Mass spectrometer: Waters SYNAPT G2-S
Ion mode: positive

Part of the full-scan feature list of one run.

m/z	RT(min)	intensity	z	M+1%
139.988	7.50	3.0e2	-	-
334.234	7.51	4.3e2	-	-
995.423	7.51	4.1e2	-	-
249.873	7.51	2.9e2	-	-
350.254	7.53	1.1e3	-	-
357.169	7.53	7.0e2	1	23
285.094	7.53	2.8e2	-	-
974.495	7.56	6.0e3	1	51
346.311	7.56	1.7e3	-	-
979.448	7.56	1.2e3	1	47
439.357	7.56	6.1e2	-	-
307.188	7.58	1.7e3	1	18
323.164	7.58	4.1e2	-	-
249.183	7.58	3.9e2	-	-
304.300	7.58	2.9e2	-	-
435.199	7.59	1.6e3	-	-
451.173	7.59	6.1e2	-	-
336.252	7.59	5.7e2	-	-
323.161	7.59	4.0e2	-	-
125.987	7.59	3.2e2	-	-
229.087	7.61	6.5e2	-	-
103.076	7.63	5.6e3	-	-
359.240	7.63	2.1e3	-	-
337.256	7.63	4.6e2	-	-
351.257	7.63	3.5e2	-	-
175.133	7.64	6.0e3	-	-
802.397	7.64	2.9e3	1	42
542.324	7.64	1.8e3	-	-
375.215	7.64	1.5e3	-	-
519.328	7.64	1.3e3	-	-
812.446	7.64	7.6e2	-	-
972.489	7.68	3.0e2	-	-
295.228	7.68	2.9e2	-	-
374.326	7.71	2.1e3	-	-
732.547	7.73	7.2e2	-	-
979.458	7.73	5.3e2	-	-
212.238	7.73	5.1e2	-	-
242.284	7.75	5.1e2	-	-
823.314	7.76	4.9e3	1	46
839.288	7.76	3.8e3	1	44
